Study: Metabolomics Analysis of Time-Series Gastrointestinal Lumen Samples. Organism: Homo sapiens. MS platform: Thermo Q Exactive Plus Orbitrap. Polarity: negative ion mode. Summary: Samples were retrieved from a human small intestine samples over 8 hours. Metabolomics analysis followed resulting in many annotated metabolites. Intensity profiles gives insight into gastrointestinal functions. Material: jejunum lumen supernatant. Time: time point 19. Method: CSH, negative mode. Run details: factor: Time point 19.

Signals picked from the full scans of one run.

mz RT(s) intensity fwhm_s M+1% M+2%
215.009 385 1.5e5 5 - -
577.413 385 1.3e5 8 - -
500.915 385 5.9e4 15 - -
129.090 385 5.7e4 10 - -
282.251 386 1.3e5 4 - -
492.361 386 1.2e5 3 - -
141.046 386 9.1e4 16 - -
137.026 386 1.4e5 4 - -
146.964 386 1.1e5 5 - -
418.966 386 5.7e4 3 - -
455.012 387 9.7e4 12 - -
212.124 387 2.0e5 2 - -
140.984 388 1.0e5 7 - -
358.945 388 1.5e5 2 - -
440.997 388 5.9e4 8 - -
215.081 388 5.7e4 5 - -
269.088 389 6.2e4 7 - -
119.023 389 9.4e4 7 - -
138.018 389 6.2e4 23 - -
300.911 390 5.9e4 8 - -
677.535 390 5.7e4 2 - -
316.922 390 5.7e4 2 - -
381.008 390 1.3e5 5 - -
146.023 390 5.7e4 5 - -
137.026 391 1.3e5 5 - -
426.932 391 1.2e5 3 - -
143.020 392 1.1e5 4 - -
212.927 392 3.4e5 2 - -
211.226 393 3.3e5 2 - -
215.081 393 7.8e4 2 - -
483.327 393 1.4e5 4 - -
199.169 393 1.3e5 3 - -
240.945 393 5.9e4 9 - -
212.099 394 2.1e5 5 - -
218.962 394 5.7e4 6 - -
235.972 394 1.1e5 8 - -
129.091 395 6.0e4 6 - -
139.005 395 3.3e5 8 - -
279.232 395 1.0e5 5 - -
118.028 396 1.9e5 5 - -
